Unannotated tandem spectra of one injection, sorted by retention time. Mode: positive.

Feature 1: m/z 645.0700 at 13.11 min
69.0337; 59
155.1057; 31
193.1252; 50
207.1042; 40
335.2411; 33
378.9708; 31
414.2389; 62
461.3718; 47
477.3556; 50
529.4444; 100
563.0137; 34
583.4939; 31
598.4012; 64
607.0410; 66
619.4144; 38
628.4116; 86
645.0715; 97

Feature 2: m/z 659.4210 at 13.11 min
101.0602; 100
115.0753; 32
117.0577; 49
133.0849; 33
134.0900; 28
163.1037; 26
194.1298; 38
207.1337; 30
236.1500; 77
291.2019; 26
309.1676; 29
324.8230; 28
337.1476; 29
347.1124; 36
348.1490; 42
393.2909; 26
438.1911; 30
491.2800; 55
492.2826; 28
523.4559; 55
536.6677; 41
577.9291; 26
599.8804; 39
618.3156; 28
624.4135; 26
628.7361; 42
637.9114; 26

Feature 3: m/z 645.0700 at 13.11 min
117.0911; 31
250.1781; 39
259.0929; 40
280.1555; 35
341.1733; 71
385.9749; 35
389.2370; 31
424.4470; 31
436.1803; 32
474.4176; 45
527.7261; 44
583.8926; 29
645.0786; 100

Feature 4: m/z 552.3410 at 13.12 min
171.1124; 100
211.0976; 28
231.0803; 29
241.1868; 32
252.2239; 35
361.1927; 33
377.2197; 28
454.4128; 28
467.2220; 25
468.3534; 26
477.2947; 28
493.0500; 26
505.3399; 28
547.3217; 42

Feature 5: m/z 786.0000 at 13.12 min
117.0936; 5
173.0957; 3
184.0694; 3
227.1966; 4
228.1985; 3
249.2151; 4
283.1880; 4
337.2286; 3
375.3154; 3
448.3354; 3
482.2154; 3
535.6934; 3
546.1519; 3
550.3595; 4
551.0125; 3
567.3710; 4
609.3363; 3
624.4683; 4
673.3890; 5
692.4567; 5
731.4526; 4
750.4744; 3
758.4453; 5
766.5034; 4
768.9229; 4
785.9963; 100

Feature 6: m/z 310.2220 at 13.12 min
97.1020; 46
103.0513; 41
121.0606; 46
136.0506; 61
153.1084; 63
156.0866; 41
158.1542; 100
186.1320; 54
191.1709; 39
193.0444; 54
222.0842; 54
225.1258; 61
252.1731; 43
268.2983; 41
269.0082; 39
280.2075; 43
295.2228; 41

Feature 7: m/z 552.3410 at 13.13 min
101.0588; 64
122.9589; 53
199.1521; 100
207.1150; 50
213.1197; 69
223.0600; 67
287.2406; 61
320.0421; 50
323.9557; 50
352.9547; 50
405.2047; 64
437.7796; 100
438.2554; 50
453.0858; 58
453.2202; 56
454.2058; 67
496.4334; 81
535.9775; 56

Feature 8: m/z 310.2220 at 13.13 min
83.0228; 32
107.0823; 35
107.9666; 39
154.1339; 47
171.1063; 35
183.1050; 32
183.1262; 33
186.1301; 42
186.1370; 35
211.1458; 33
225.1893; 37
250.1643; 46
266.1022; 100
269.2760; 49
293.1124; 89

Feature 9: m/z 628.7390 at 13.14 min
100.1101; 37
166.1303; 67
177.1057; 43
177.1124; 41
197.0746; 41
215.1654; 49
227.2065; 51
235.0000; 39
247.1308; 43
331.1851; 43
333.1188; 41
349.1722; 49
383.2260; 37
402.1772; 67
425.0100; 100
425.7601; 45
433.2540; 53
439.2827; 43
447.2877; 37
483.2847; 59
487.4227; 53
584.1766; 45
584.3831; 41
587.3687; 41
609.4018; 82
611.4047; 41
626.3834; 43

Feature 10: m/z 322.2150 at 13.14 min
112.1129; 27
121.0628; 27
149.0619; 58
171.1236; 40
193.1221; 26
198.1196; 34
211.1388; 30
221.1251; 62
251.1784; 37
279.1046; 48
281.0499; 100
281.0599; 31
282.2145; 30
293.2264; 55
307.2375; 26
316.2871; 47

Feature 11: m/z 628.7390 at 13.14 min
89.0569; 38
133.0771; 33
133.0881; 100
155.1066; 38
175.0985; 47
227.1779; 93
227.1997; 35
238.2977; 44
250.9871; 33
292.8440; 35
327.2784; 33
390.2537; 49
416.2502; 44
463.2499; 36
475.3051; 60
514.0383; 38
516.8314; 47
517.1913; 33
521.0878; 36
525.3472; 33
528.3511; 35
555.3340; 60
577.3712; 36
582.2505; 47
587.3487; 40
592.4223; 35
601.2996; 35

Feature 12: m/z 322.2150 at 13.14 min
81.0412; 37
98.1046; 37
170.9836; 77
179.1363; 37
193.0886; 54
207.1100; 100
221.1041; 37
222.1255; 40
261.1797; 42
264.1748; 52
265.0196; 52
280.1275; 35
281.0565; 63
307.2270; 46

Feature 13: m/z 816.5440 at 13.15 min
215.1361; 2
297.7169; 2
346.2224; 3
367.2735; 1
405.2862; 1
415.1258; 5
482.1848; 1
497.1828; 2
569.4383; 2
612.8952; 1
614.4584; 1
621.4144; 1
623.4504; 2
700.5151; 1
721.4949; 2
763.4749; 1
775.4178; 1
780.8330; 4
816.5511; 100

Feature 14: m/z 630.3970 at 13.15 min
133.0849; 11
135.1207; 11
231.0651; 19
243.0830; 10
269.0462; 15
292.1989; 10
293.1772; 25
294.1702; 10
318.8931; 11
327.0922; 12
331.2321; 15
339.0467; 11
359.2730; 20
366.7217; 12
389.1805; 11
427.1880; 14
453.3831; 24
528.2562; 11
575.3329; 33
612.3589; 10
612.4095; 10
630.4032; 100

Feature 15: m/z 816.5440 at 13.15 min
115.0750; 3
119.0825; 1
173.1164; 1
191.1298; 1
235.1230; 1
303.2342; 4
311.3352; 2
328.3575; 1
483.3686; 1
495.4019; 1
523.4670; 1
568.9709; 4
570.9333; 1
614.9243; 2
665.8166; 1
684.9474; 1
698.1866; 1
732.6412; 1
733.4053; 1
734.9603; 3
741.9822; 2
749.9902; 2
770.5010; 1
771.4900; 3
816.5552; 100

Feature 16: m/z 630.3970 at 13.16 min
117.0830; 20
213.1462; 24
223.0656; 27
349.1531; 21
372.0722; 20
377.3432; 33
392.2502; 27
459.3488; 31
496.1831; 22
515.2232; 37
537.3292; 40
543.3126; 46
545.3424; 27
546.4437; 26
562.6357; 27
572.4304; 26
574.0170; 100
613.2557; 22

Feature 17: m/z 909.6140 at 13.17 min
159.1320; 36
175.1308; 38
260.0967; 58
260.1570; 46
394.1721; 100
405.2590; 54
434.7847; 52
731.2849; 38
867.0522; 36
879.3849; 44
892.8976; 50

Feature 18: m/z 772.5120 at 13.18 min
119.0867; 75
147.0540; 32
207.0350; 50
295.1149; 37
354.8740; 32
367.3536; 36
369.1220; 84
371.1139; 41
427.1120; 59
520.7577; 43
605.3097; 37
629.3914; 46
651.0695; 36
655.3506; 32
696.5066; 32
698.7927; 89
707.8303; 32
715.2289; 37
727.6404; 36
731.3121; 36
733.7600; 36
736.4886; 55
743.4731; 36
764.0129; 100

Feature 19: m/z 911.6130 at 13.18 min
117.0930; 7
191.1328; 5
598.8928; 3
637.3708; 4
721.4832; 3
823.6465; 10
854.5362; 5
895.8411; 4
911.6125; 100

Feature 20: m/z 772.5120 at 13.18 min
130.0378; 2
143.1143; 2
207.0300; 3
238.9691; 2
288.6912; 1
292.2620; 1
385.3640; 2
422.4045; 2
457.1815; 1
473.4303; 2
526.9744; 2
581.9135; 1
670.3948; 1
709.3073; 2
726.8517; 2
737.4498; 4
745.1936; 2
745.4813; 2
764.4645; 1
764.5202; 2
769.9487; 2
772.5213; 100

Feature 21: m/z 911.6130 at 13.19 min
342.3427; 36
453.2041; 55
576.4406; 45
582.6522; 35
586.3987; 38
614.7693; 67
630.3558; 44
687.3561; 100
749.5673; 45
798.8456; 51
835.5381; 33
906.0632; 33

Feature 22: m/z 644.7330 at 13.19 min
75.1020; 36
133.0861; 48
222.1501; 38
266.2580; 33
289.7130; 85
372.2326; 31
440.2636; 40
441.3821; 31
444.9310; 31
459.2589; 36
459.2859; 41
472.3098; 100
585.3619; 33
596.0920; 34
600.3717; 47
618.2047; 34

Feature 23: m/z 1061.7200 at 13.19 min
294.0169; 70
522.2549; 63
617.3723; 80
618.3538; 67
912.6166; 67
980.9232; 60
1042.6248; 100

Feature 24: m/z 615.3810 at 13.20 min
95.0904; 26
117.0852; 23
133.0846; 31
177.1116; 22
206.0994; 23
315.1567; 100
355.1053; 20
363.1453; 23
371.2294; 23
388.2995; 47
390.1431; 20
404.3672; 27
416.2616; 29
445.1800; 21
480.3833; 23
496.3038; 32
496.8182; 22
569.4149; 22
615.3726; 31

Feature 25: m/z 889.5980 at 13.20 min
168.1379; 14
306.2118; 15
322.2225; 12
441.3344; 12
447.2905; 10
466.3499; 13
471.3661; 11
524.2100; 10
586.3919; 31
589.1864; 14
647.4429; 11
844.2679; 12
853.6176; 10
889.6010; 100

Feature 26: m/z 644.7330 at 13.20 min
133.0684; 31
133.0936; 52
177.1096; 57
205.1485; 45
220.1255; 28
333.1782; 30
335.2299; 45
337.0821; 37
367.2124; 45
368.3258; 28
374.2722; 27
399.3375; 100
429.3170; 28
484.9790; 49
547.4562; 27
571.4659; 45
572.4464; 27
581.4087; 31
600.2949; 27
609.3328; 36
610.4883; 30
627.4869; 28

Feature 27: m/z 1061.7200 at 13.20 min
311.1584; 21
385.2164; 12
685.4211; 13
742.9741; 12
743.4798; 16
994.7511; 12
1061.7251; 100

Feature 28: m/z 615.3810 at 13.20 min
134.0900; 73
177.1138; 69
179.0998; 69
241.1704; 85
263.1217; 77
379.3300; 85
392.2856; 100
400.8603; 69
407.2747; 81
490.3780; 85
504.9214; 92
597.4885; 96
612.4689; 73

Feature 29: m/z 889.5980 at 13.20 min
226.1647; 6
313.0724; 12
353.9230; 8
446.2029; 8
454.3163; 6
480.3804; 6
648.0947; 7
678.9447; 11
693.7786; 6
741.9767; 8
795.5558; 6
820.1678; 6
847.5432; 12
848.9751; 8
889.6112; 100

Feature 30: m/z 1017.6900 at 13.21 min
575.3653; 81
708.8751; 74
717.5457; 70
782.7809; 67
945.3138; 70
958.6461; 89
1015.2363; 100

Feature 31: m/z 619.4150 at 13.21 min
147.9431; 4
164.0679; 4
175.0003; 5
219.1583; 4
227.2491; 4
282.2763; 4
293.2114; 7
325.3043; 4
357.2020; 6
386.7854; 4
465.3195; 4
520.3856; 4
523.4557; 4
528.3322; 5
556.4360; 4
562.2758; 7
573.4415; 4
579.5587; 7
601.4374; 5
602.0204; 5
619.4230; 100

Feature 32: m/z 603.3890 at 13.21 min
122.1061; 11
189.1808; 11
214.1352; 8
279.1358; 8
304.2676; 9
331.2718; 9
362.2257; 7
389.0135; 13
400.2008; 9
430.2825; 7
435.2367; 7
447.3073; 8
448.2909; 8
475.3718; 10
535.2225; 7
547.8553; 7
585.5318; 7
586.4111; 9
601.2969; 8
603.3958; 100

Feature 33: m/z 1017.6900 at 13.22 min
149.1023; 2
396.0938; 2
556.7088; 3
614.8067; 3
619.7546; 2
665.0887; 2
694.4873; 2
699.4941; 2
721.3726; 2
722.7991; 2
740.4312; 3
761.9602; 2
788.9104; 2
799.3549; 2
809.6014; 3
845.4555; 2
927.6361; 2
936.9265; 2
976.8477; 2
1001.7416; 2
1017.6756; 100

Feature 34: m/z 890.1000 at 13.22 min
197.1430; 4
204.1480; 4
233.1744; 3
245.2260; 3
339.1022; 3
367.0161; 4
369.2415; 3
561.5240; 3
684.4291; 5
721.3249; 3
723.4877; 4
847.5254; 4
855.5502; 5
890.1015; 100

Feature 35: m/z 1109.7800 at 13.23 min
309.1817; 22
647.5158; 10
841.9153; 15
889.6047; 9
895.5975; 9
1109.7961; 100

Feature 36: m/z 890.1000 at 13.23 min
209.9123; 5
263.1617; 5
265.1157; 5
363.8758; 6
600.7255; 7
665.4356; 4
815.6119; 5
860.5726; 6
877.0071; 6
890.0911; 100

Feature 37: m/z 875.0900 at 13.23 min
132.0743; 7
221.0798; 8
226.0801; 9
227.1570; 14
227.1997; 8
355.0645; 23
357.0557; 8
365.2473; 7
439.1310; 7
458.2657; 15
476.2380; 9
524.7409; 8
528.9504; 17
547.2348; 7
563.3585; 10
616.0944; 7
629.3398; 8
637.7062; 8
664.2794; 8
706.4250; 7
709.6360; 12
710.9258; 7
752.7477; 27
770.5214; 26
791.5337; 8
809.5828; 7
830.4417; 9
875.1014; 100

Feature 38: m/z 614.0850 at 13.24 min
64.9768; 31
89.0656; 42
133.0906; 69
173.1015; 25
179.1345; 25
211.1072; 30
217.1618; 30
223.1064; 100
245.1870; 39
249.1160; 30
283.1816; 68
309.2096; 48
312.3492; 44
353.1708; 31
357.2600; 25
415.2390; 28
416.2398; 28
439.3383; 25
476.2971; 28
526.8591; 34
542.3412; 30
555.5635; 25
573.2968; 35
573.3744; 28
577.4488; 27
591.3552; 25

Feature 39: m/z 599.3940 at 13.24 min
97.1063; 79
133.0873; 62
136.0962; 53
176.1368; 59
177.1148; 68
233.1813; 56
281.2162; 68
434.2414; 53
454.2888; 76
469.3758; 74
486.3304; 59
496.3227; 97
499.2296; 74
508.3205; 74
518.8597; 76
545.3583; 71
554.3297; 62
554.3671; 100
565.1285; 100

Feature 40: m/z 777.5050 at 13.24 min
133.0897; 2
147.1061; 2
301.2093; 2
370.2097; 5
379.2709; 2
385.2137; 2
423.2614; 2
447.1109; 2
459.4095; 1
537.4669; 1
545.3289; 2
605.4632; 2
644.8700; 2
711.1414; 2
736.9612; 2
747.5085; 2
749.5338; 1
760.2161; 4
777.5161; 100

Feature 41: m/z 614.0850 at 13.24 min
103.0381; 30
109.1034; 39
177.1120; 30
178.1182; 34
239.1457; 33
255.9099; 30
267.1290; 38
303.1082; 30
313.2744; 43
352.9188; 30
369.2286; 54
371.2496; 100
374.1780; 33
415.2549; 34
432.3080; 30
488.2939; 46
495.4235; 62
546.3525; 39
578.4709; 33
614.0865; 87

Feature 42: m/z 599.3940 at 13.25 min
59.0465; 29
89.0601; 32
122.1074; 32
133.0819; 77
133.0871; 33
177.1066; 28
177.1189; 54
187.1069; 32
213.1257; 65
230.1979; 29
301.1357; 28
303.1608; 48
305.1574; 32
359.1775; 31
396.2285; 28
480.3328; 34
518.0685; 38
552.3790; 28
553.8497; 75
559.3730; 31
566.8666; 28
582.3981; 37
596.3627; 32
599.3901; 100

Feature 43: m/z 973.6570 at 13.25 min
406.3025; 2
523.7852; 1
543.3691; 1
570.3880; 1
604.9019; 2
698.9079; 1
726.0374; 1
740.4992; 1
775.4934; 1
818.7268; 1
829.9333; 2
890.0895; 2
895.8809; 1
938.4970; 1
941.5767; 1
973.6467; 100

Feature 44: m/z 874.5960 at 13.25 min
133.0944; 5
173.1237; 6
174.0947; 7
175.1484; 7
227.2049; 10
233.1682; 6
233.1907; 7
260.1679; 9
281.0682; 10
355.0538; 5
355.0719; 5
373.2308; 7
472.1202; 6
495.3441; 5
548.4054; 7
558.3586; 8
564.3855; 9
619.9022; 5
706.4509; 7
775.9068; 7
790.4758; 5
813.5325; 6
853.1201; 6
858.4709; 9
874.5874; 100

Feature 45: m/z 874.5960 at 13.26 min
187.0459; 5
355.0817; 4
400.2489; 3
516.7633; 3
601.3915; 3
643.3594; 10
670.4718; 4
717.9986; 3
739.0048; 3
744.0505; 4
816.5942; 4
840.2523; 6
852.5678; 4
874.5991; 100

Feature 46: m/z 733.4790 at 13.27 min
229.1447; 1
237.0222; 1
347.2411; 1
445.2821; 1
459.3138; 1
461.2320; 2
461.2814; 1
469.2438; 1
647.0574; 1
699.9598; 1
710.4285; 1
733.4843; 100

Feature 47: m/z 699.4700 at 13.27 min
95.0804; 3
149.1171; 8
307.1366; 5
371.9301; 4
411.3356; 2
529.3836; 4
601.4760; 3
631.7270; 3
664.1097; 4
678.8074; 7
681.5998; 3
699.4717; 100

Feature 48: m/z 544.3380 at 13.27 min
119.0855; 42
149.0164; 49
188.1545; 47
215.0709; 47
215.1794; 42
223.0790; 100
279.2298; 49
286.1171; 56
467.3165; 42
504.2979; 100

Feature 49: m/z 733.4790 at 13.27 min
184.0697; 1
295.2371; 1
297.2192; 1
368.3755; 1
423.1638; 1
505.3171; 1
537.8526; 1
649.4124; 1
660.1607; 1
679.4086; 1
688.4921; 1
733.4844; 100

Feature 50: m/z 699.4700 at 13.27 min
303.1871; 8
335.2597; 7
476.2354; 7
586.3524; 8
594.1525; 9
600.9444; 9
601.7740; 7
615.3989; 7
673.4249; 6
699.4629; 100

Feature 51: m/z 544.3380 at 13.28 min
127.0763; 61
247.1619; 50
267.9833; 75
275.1937; 83
291.2601; 53
318.1706; 50
345.2055; 56
379.7518; 50
462.9309; 56
498.3563; 100
516.3188; 89

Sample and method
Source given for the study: cover crops
Preparation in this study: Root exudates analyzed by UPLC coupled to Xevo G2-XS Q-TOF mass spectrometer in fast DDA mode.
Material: root exudate
Dataset: CoverCrop RootExudates LCMS/MS DDA
MassIVE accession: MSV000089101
